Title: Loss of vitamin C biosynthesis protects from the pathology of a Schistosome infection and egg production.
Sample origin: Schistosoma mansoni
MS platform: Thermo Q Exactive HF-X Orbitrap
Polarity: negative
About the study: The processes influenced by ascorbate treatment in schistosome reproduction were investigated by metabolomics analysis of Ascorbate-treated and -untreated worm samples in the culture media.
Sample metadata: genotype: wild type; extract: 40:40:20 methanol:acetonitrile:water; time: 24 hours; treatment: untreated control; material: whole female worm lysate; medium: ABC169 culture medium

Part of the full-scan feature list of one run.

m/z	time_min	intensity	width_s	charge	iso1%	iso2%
130.087	5.02	3.3e7	7	-	-	-
176.093	5.02	6.5e6	14	-	-	-
146.966	5.03	1.2e7	14	-	-	-
237.091	5.05	5.1e6	9	-	-	-
165.075	5.07	4.2e6	7	1	4	-
130.087	5.09	4.8e7	6	-	-	-
119.035	5.11	1.3e7	40	-	-	-
89.024	5.13	5.5e6	3	-	-	-
89.024	5.19	2.0e7	8	-	-	-
237.091	5.19	8.8e6	8	-	-	-
218.103	5.19	4.4e6	7	1	10	-
89.024	5.21	3.0e7	6	-	-	-
130.087	5.22	9.7e7	5	1	0	-
176.093	5.22	1.4e7	13	-	-	-
130.087	5.28	1.3e8	12	1	0	-
131.091	5.28	6.9e6	17	1	6	-
176.093	5.30	1.5e7	5	1	7	-
89.024	5.34	6.2e8	5	1	5	-
94.981	5.34	3.7e7	3	-	-	-
94.981	5.36	8.4e7	5	-	-	-
89.024	5.38	9.0e8	3	1	4	-
187.042	5.38	1.0e8	18	-	-	-
186.046	5.38	2.3e7	8	1	7	-
176.093	5.38	1.5e7	9	1	7	-
94.981	5.39	2.1e8	5	-	-	-
89.024	5.43	1.3e9	14	1	3	-
94.981	5.43	2.5e8	5	-	-	-
79.957	5.43	1.5e7	8	-	-	-
188.045	5.43	5.8e6	18	-	-	-
94.981	5.45	2.6e8	3	-	-	-
308.048	5.45	7.3e6	10	1	11	11
179.056	5.45	3.5e6	14	1	10	-
89.024	5.47	1.2e9	12	1	3	-
186.046	5.49	2.4e7	10	-	-	-
94.981	5.51	3.4e8	3	-	-	-
79.957	5.51	2.2e7	7	-	-	-
89.040	5.51	1.8e7	7	1	3	-
87.009	5.51	5.2e6	26	-	-	-
212.951	5.51	4.9e6	12	-	-	-
79.957	5.53	2.2e7	8	-	-	-
89.024	5.56	7.5e8	7	1	0	-
94.981	5.56	4.0e8	6	1	1	4
136.040	5.56	7.7e7	14	1	6	-
90.028	5.56	2.4e7	5	-	-	-
190.969	5.56	5.0e6	8	-	-	-
79.957	5.58	2.8e7	7	-	-	-
355.062	5.58	5.1e6	9	1	13	12
237.091	5.60	3.1e8	6	-	-	-
94.981	5.60	2.7e8	6	1	1	7
128.035	5.60	3.9e7	5	-	-	-
333.080	5.60	7.4e6	9	1	13	9
116.072	5.62	5.9e6	5	-	-	-
239.087	5.64	1.6e7	7	-	-	-
287.058	5.64	1.6e7	7	1	9	-
285.029	5.64	9.5e6	7	1	7	6
286.062	5.64	3.6e6	7	1	10	39
148.044	5.66	1.1e7	17	-	-	-
237.083	5.66	3.3e6	14	-	-	-
128.035	5.70	5.4e7	5	1	7	1
89.024	5.71	1.5e8	6	-	-	-
148.044	5.71	7.5e6	6	-	-	-
237.161	5.71	3.9e6	6	1	12	6
237.025	5.71	3.5e6	10	1	14	-
128.035	5.73	7.6e7	8	1	5	-
238.091	5.73	3.9e6	12	-	-	-
237.091	5.75	6.1e8	10	1	8	4
116.072	5.75	2.1e7	11	-	-	-
475.190	5.75	2.1e7	9	1	16	8
203.083	5.75	5.5e6	20	1	12	-
189.041	5.77	1.8e8	8	1	8	1
89.024	5.77	1.0e8	5	-	-	-
387.074	5.77	3.8e7	6	1	14	2
386.078	5.77	9.0e6	6	1	15	58
129.019	5.77	3.7e6	8	1	5	-
174.017	5.77	3.5e6	8	-	-	-
303.053	5.77	3.3e6	6	-	-	-
497.172	5.79	6.7e6	16	-	-	-
89.024	5.81	7.9e7	14	-	-	-
215.067	5.83	3.4e6	11	1	9	-
94.981	5.85	1.4e7	8	-	-	-
150.889	5.85	4.1e6	9	-	-	-
80.917	5.85	3.8e6	3	-	-	-
89.024	5.87	5.8e7	5	-	-	-
114.056	5.87	1.4e7	5	-	-	-
256.059	5.87	6.4e6	9	1	9	32
259.130	5.87	3.4e6	10	1	11	-
128.035	5.88	2.7e7	5	-	-	-
295.050	5.88	4.7e6	15	1	8	33
171.066	5.88	3.6e6	9	1	8	-
96.970	5.90	7.6e6	9	-	-	-
135.030	5.90	7.2e6	10	1	4	-
150.890	5.94	4.9e6	8	-	-	-
114.056	5.96	5.8e7	8	-	-	-
151.026	5.96	6.4e6	16	1	5	-
96.970	5.98	9.9e6	13	-	-	-
98.967	5.98	3.3e6	18	-	-	-
92.928	6.00	4.1e6	13	-	-	-
384.972	6.00	3.6e6	36	-	-	-
307.112	6.05	1.4e7	10	1	18	4
229.135	6.05	4.3e6	9	1	13	-
114.056	6.07	9.1e7	5	-	-	-
136.040	6.07	3.6e6	22	-	-	-
89.024	6.09	3.6e7	9	-	-	-
89.024	6.13	3.8e7	22	-	-	-
165.019	6.17	1.1e7	27	-	-	-
115.059	6.17	1.1e7	8	-	-	-
115.059	6.23	1.1e7	5	-	-	-
114.033	6.23	3.5e6	8	1	15	-
116.072	6.24	4.4e7	15	1	4	-
114.056	6.28	2.8e8	6	1	5	-
237.091	6.28	4.9e7	8	-	-	-
116.072	6.28	4.0e7	6	1	4	-
180.067	6.30	4.2e6	20	-	-	-
114.056	6.32	2.9e8	6	1	5	-
128.035	6.34	1.9e7	5	-	-	-
89.025	6.36	2.4e7	6	-	-	-
128.035	6.38	2.3e7	6	-	-	-
89.024	6.41	2.2e7	7	-	-	-
237.091	6.43	1.0e8	9	1	8	4
215.033	6.43	1.4e7	8	-	-	-
128.035	6.45	2.5e7	8	1	0	1
89.024	6.45	2.3e7	6	-	-	-
497.172	6.45	7.5e6	14	1	16	-
89.025	6.47	2.2e7	5	-	-	-
114.056	6.51	6.9e7	17	1	0	-
89.024	6.53	2.1e7	5	-	-	-
89.024	6.55	2.1e7	3	-	-	-
170.833	6.57	2.4e7	15	-	-	-
215.033	6.57	2.3e7	13	1	6	32
168.836	6.57	1.6e7	15	-	-	-
128.035	6.57	1.1e7	5	-	-	-
89.025	6.58	2.1e7	7	-	-	-
172.830	6.60	1.4e7	13	1	7	29
89.024	6.62	2.1e7	5	-	-	-
201.026	6.62	3.6e6	19	1	10	-
156.991	6.64	4.0e6	6	1	5	-
217.003	6.66	4.2e6	15	1	5	-
89.025	6.68	1.9e7	7	-	-	-
141.017	6.68	1.7e7	41	-	-	-
180.067	6.72	2.0e7	10	1	8	-
156.991	6.72	3.9e6	15	-	-	-
89.024	6.76	2.0e7	13	-	-	-
119.035	6.76	1.2e7	13	-	-	-
217.048	6.78	3.4e6	7	-	-	-
189.040	6.79	6.8e7	8	1	7	1
121.029	6.83	4.0e6	64	-	-	-
217.048	6.89	9.4e6	10	1	5	32
89.024	6.91	1.6e7	11	-	-	-
181.072	6.91	4.3e6	11	1	6	-
119.035	6.98	1.1e7	7	-	-	-
216.036	7.00	3.8e6	7	-	-	-
114.056	7.02	2.9e7	18	-	-	-
189.040	7.02	8.4e6	5	1	6	-
121.029	7.02	7.4e6	15	-	-	-
94.981	7.06	5.7e6	5	-	-	-
121.030	7.06	4.9e6	6	-	-	-
89.025	7.08	1.5e7	5	-	-	-
89.024	7.12	1.5e7	11	-	-	-
88.040	7.14	9.2e6	5	-	-	-
113.024	7.14	3.4e6	15	-	-	-
215.033	7.16	8.3e7	30	1	7	35
367.105	7.16	1.4e7	28	1	12	2
88.040	7.16	1.3e7	5	-	-	-
366.109	7.16	3.5e6	28	1	14	49
119.035	7.17	1.3e7	32	-	-	-
135.030	7.23	3.2e6	5	-	-	-
141.017	7.25	8.1e6	19	-	-	-
166.023	7.25	4.6e6	7	-	-	-
88.040	7.27	1.3e8	7	-	-	-
121.030	7.27	1.6e7	5	-	-	-
135.030	7.29	5.4e6	6	1	4	-
88.040	7.34	1.5e8	5	-	-	-
316.117	7.36	2.0e7	12	1	10	1
88.040	7.38	1.9e8	3	1	0	-
242.080	7.38	3.3e7	12	1	7	1
89.024	7.38	1.3e7	7	-	-	-
292.072	7.38	5.0e6	14	1	10	31
118.051	7.40	2.1e7	10	1	4	-
179.056	7.40	1.1e7	28	1	5	2
239.077	7.40	5.0e6	28	1	11	-
88.040	7.42	2.6e8	7	1	0	-
121.029	7.42	3.5e7	15	1	0	-
113.024	7.42	5.3e6	10	1	5	-
88.040	7.48	2.2e8	6	1	3	-
145.062	7.48	2.2e7	7	-	-	-
88.040	7.50	1.8e8	5	1	4	-
165.019	7.50	1.4e8	17	1	12	-
237.091	7.55	1.7e7	5	-	-	-
89.024	7.55	1.0e7	3	-	-	-
128.035	7.55	9.8e6	10	-	-	-
121.030	7.61	4.3e7	5	-	-	-
89.024	7.61	9.8e6	9	-	-	-
96.970	7.63	5.0e6	12	-	-	-
145.062	7.65	1.2e8	5	1	6	1
165.019	7.67	1.8e8	16	1	9	1
121.029	7.67	4.4e7	8	1	7	-
127.051	7.67	5.9e6	9	1	4	-
245.114	7.67	4.3e6	8	1	11	-
145.062	7.68	1.4e8	10	1	5	-
128.035	7.68	1.2e7	15	-	-	-
141.017	7.70	5.2e6	17	-	-	-
145.062	7.74	5.7e7	6	-	-	-
121.030	7.74	3.9e7	5	-	-	-
155.002	7.74	1.3e7	72	1	2	2
214.049	7.74	4.6e6	10	-	-	-
89.024	7.76	1.1e7	19	-	-	-
166.029	7.78	3.4e7	11	1	3	4
131.046	7.78	9.0e6	13	1	4	-
89.025	7.80	8.9e6	5	-	-	-
540.053	7.82	9.4e6	9	1	14	4
74.025	7.82	4.3e6	6	1	2	-
104.035	7.91	9.0e6	3	-	-	-
102.056	7.91	3.6e6	8	1	5	-
146.046	7.93	4.5e7	6	1	5	1
119.035	7.93	1.2e7	15	-	-	-
74.025	7.93	5.5e6	13	-	-	-
146.046	7.95	4.4e7	10	1	5	1
132.030	7.95	8.5e6	7	-	-	-
214.049	7.97	2.7e7	7	1	5	-
104.035	7.99	1.7e7	11	1	2	-
102.056	7.99	3.3e6	9	-	-	-
94.981	8.03	6.8e6	9	-	-	-
88.041	8.05	1.6e7	5	-	-	-
132.030	8.05	1.1e7	5	-	-	-
132.030	8.10	1.3e7	13	-	-	-
346.056	8.10	9.0e6	10	1	11	2
89.024	8.10	8.0e6	14	-	-	-
274.105	8.10	6.4e6	9	1	10	-
94.981	8.10	4.9e6	7	-	-	-
217.083	8.10	4.4e6	9	1	8	2
88.040	8.14	1.6e7	8	-	-	-
377.086	8.16	4.2e6	10	1	13	33
88.040	8.18	1.4e7	3	-	-	-
401.130	8.18	8.2e6	11	1	15	3
341.109	8.18	7.0e6	10	1	12	2
306.076	8.20	4.3e7	10	1	10	4
88.040	8.22	1.3e7	8	-	-	-
119.035	8.22	1.2e7	7	-	-	-
128.035	8.22	1.0e7	5	-	-	-
89.025	8.22	6.9e6	5	-	-	-
488.162	8.22	3.7e6	8	1	17	4
141.017	8.22	3.4e6	13	-	-	-
146.046	8.24	7.1e7	9	1	0	1
102.056	8.24	6.1e6	7	1	4	-
243.062	8.24	3.5e6	8	-	-	-
147.049	8.24	3.5e6	8	1	14	-
128.035	8.25	1.0e7	14	-	-	-
243.062	8.29	5.1e6	7	1	9	1
132.030	8.33	2.8e7	6	-	-	-
89.024	8.33	7.1e6	7	-	-	-
132.030	8.39	3.2e7	7	1	3	1
114.056	8.39	6.0e6	8	-	-	-
94.981	8.39	4.3e6	17	-	-	-
257.078	8.43	3.5e6	5	1	13	-
88.040	8.48	1.4e7	30	-	-	-
128.035	8.48	5.6e6	8	-	-	-
215.033	8.50	1.4e7	5	-	-	-
89.024	8.50	7.0e6	19	-	-	-
239.017	8.52	4.1e6	8	1	8	9
217.083	8.54	3.8e6	8	1	10	-
114.056	8.56	5.7e6	26	-	-	-
215.033	8.60	3.2e7	6	1	6	35
121.029	8.60	2.7e7	8	-	-	-
367.105	8.62	2.1e7	10	1	13	2
161.045	8.62	1.4e7	10	1	6	-
243.062	8.62	6.2e6	9	1	10	-
87.009	8.62	5.7e6	11	1	3	-
366.109	8.62	5.0e6	10	1	14	53
179.056	8.64	1.9e8	10	1	0	1
239.077	8.64	1.2e8	10	1	8	2
180.059	8.64	1.2e7	10	1	2	2
128.035	8.64	5.1e6	14	-	-	-
283.030	8.64	3.6e6	13	1	6	4
121.029	8.66	3.6e7	6	-	-	-
141.017	8.66	5.7e6	17	1	5	-
233.078	8.69	4.3e6	10	1	9	-
165.019	8.73	1.4e8	23	1	9	1
117.019	8.79	5.5e6	13	-	-	-
121.029	8.83	3.3e7	18	-	-	-
119.035	8.86	1.0e7	10	-	-	-
333.059	8.86	1.0e7	10	1	9	2
89.024	8.86	6.4e6	3	-	-	-
88.040	8.92	7.9e6	7	-	-	-
89.024	8.92	6.5e6	9	-	-	-
121.030	9.02	1.3e7	5	-	-	-
78.959	9.04	9.1e6	5	-	-	-
96.970	9.06	2.0e7	8	-	-	-
606.074	9.06	1.5e7	11	1	18	5
119.035	9.06	1.2e7	15	-	-	-
96.970	9.09	3.2e7	6	-	-	-
89.024	9.09	6.4e6	11	-	-	-
96.970	9.11	3.3e7	6	-	-	-
119.035	9.11	1.2e7	6	-	-	-
117.019	9.11	9.7e6	8	1	3	1
133.014	9.11	3.9e6	6	-	-	-
78.959	9.13	1.3e7	14	-	-	-
426.022	9.17	2.6e7	11	1	11	2
133.014	9.17	1.1e7	6	-	-	-
96.970	9.19	2.5e7	8	-	-	-
259.022	9.19	4.3e6	16	1	6	2
88.040	9.23	6.4e6	7	-	-	-
133.014	9.31	2.9e7	8	-	-	-
133.014	9.34	3.0e7	13	-	-	-
96.970	9.36	9.2e6	8	-	-	-
88.040	9.38	5.8e6	6	-	-	-
145.014	9.38	4.2e6	8	1	5	-
96.970	9.52	5.7e6	8	-	-	-
133.014	9.54	5.8e7	10	1	4	1
115.004	9.54	4.4e6	8	1	3	-
89.024	9.55	6.3e6	8	-	-	-
121.030	9.57	1.1e7	7	1	0	-
199.969	9.61	3.4e6	5	-	-	-
121.030	9.65	8.0e6	3	-	-	-
119.035	9.67	1.2e7	5	-	-	-
259.022	9.67	6.2e6	12	1	6	2
88.040	9.69	5.1e6	9	-	-	-
89.024	9.71	5.9e6	8	-	-	-
133.014	9.71	3.4e6	12	-	-	-
88.040	9.80	4.5e6	7	-	-	-
88.040	9.88	4.7e6	6	-	-	-
89.024	9.90	5.9e6	13	-	-	-
78.959	9.96	3.5e6	11	-	-	-
505.988	9.98	3.7e7	13	1	10	2
263.475	9.98	7.5e6	14	2	18	-
426.022	9.98	6.2e6	13	1	9	3
293.486	9.98	5.2e6	13	2	21	-
587.979	9.98	4.9e6	15	1	25	13
89.024	10.03	5.8e6	14	-	-	-
88.040	10.03	4.4e6	9	-	-	-
121.030	10.19	8.1e6	5	-	-	-
119.035	10.21	1.1e7	7	-	-	-
88.040	10.23	4.3e6	5	-	-	-
121.029	10.25	8.4e6	6	-	-	-
96.960	10.26	3.3e6	3	-	-	-
121.030	10.28	6.5e6	5	-	-	-
184.986	10.30	3.6e6	5	-	-	-
88.040	10.36	3.8e6	6	-	-	-
184.986	10.36	3.5e6	7	1	4	-
96.960	10.38	6.4e7	6	-	-	-
96.960	10.42	8.7e7	7	-	-	-
98.956	10.42	3.7e6	6	-	-	-
119.035	10.46	1.3e7	20	-	-	-
194.927	10.48	5.1e7	9	1	0	8
89.024	10.50	5.2e6	17	-	-	-
96.960	10.51	1.2e8	7	1	0	4
88.040	10.51	3.9e6	12	-	-	-
119.035	10.63	1.0e7	7	-	-	-
121.030	10.65	5.8e6	5	-	-	-
89.025	10.65	5.0e6	5	-	-	-
88.040	10.65	3.8e6	13	-	-	-
89.024	10.69	5.9e6	10	-	-	-
121.029	10.73	7.7e6	7	-	-	-
94.981	10.73	5.3e6	6	-	-	-
141.017	10.73	4.8e6	60	-	-	-
121.030	10.77	7.2e6	5	-	-	-
442.017	10.78	3.2e6	12	1	10	3
88.040	10.82	3.9e6	9	-	-	-
121.030	10.84	6.0e6	5	-	-	-
89.024	10.84	5.4e6	8	-	-	-
111.009	10.84	4.3e6	3	-	-	-
192.023	10.86	4.5e6	6	-	-	-
128.036	10.88	4.4e6	6	-	-	-
89.024	10.94	6.2e6	8	-	-	-
191.020	10.96	1.0e8	16	1	6	1
111.009	10.96	6.1e6	12	1	4	-
294.993	10.96	4.1e6	16	1	5	4
111.009	11.00	5.9e6	14	1	4	-
119.035	11.03	1.2e7	21	-	-	-
155.002	11.03	5.6e6	34	-	-	-
119.035	11.07	1.1e7	5	-	-	-
89.024	11.07	5.8e6	24	-	-	-
128.035	11.07	4.5e6	16	-	-	-
121.030	11.07	3.9e6	5	-	-	-
88.040	11.13	3.9e6	16	-	-	-
128.035	11.17	4.8e6	15	-	-	-
119.035	11.23	1.1e7	6	-	-	-
338.989	11.23	5.7e6	14	1	6	2
88.040	11.25	3.9e6	9	-	-	-
194.906	11.27	3.8e6	6	-	-	-
119.035	11.38	1.1e7	7	-	-	-
194.906	11.44	7.0e6	9	-	-	-
114.056	11.44	3.6e6	72	-	-	-
116.928	11.46	3.2e6	10	-	-	-
128.035	11.48	5.5e6	16	-	-	-
141.017	11.48	3.3e6	5	-	-	-
194.906	11.54	7.9e6	9	-	-	-
88.040	11.54	3.5e6	13	-	-	-
119.035	11.57	1.1e7	5	-	-	-
119.035	11.65	1.1e7	12	-	-	-
116.928	11.65	5.2e6	14	-	-	-
194.906	11.67	1.0e7	17	1	0	1
155.002	11.67	4.8e6	56	-	-	-
88.040	11.67	3.4e6	6	-	-	-
89.024	11.69	5.9e6	7	-	-	-
88.040	11.73	3.5e6	17	-	-	-
119.035	11.77	1.1e7	6	-	-	-
121.030	11.77	5.5e6	6	-	-	-
116.928	11.79	5.0e6	10	-	-	-
121.030	11.86	5.7e6	5	-	-	-
116.928	11.88	4.0e6	7	-	-	-
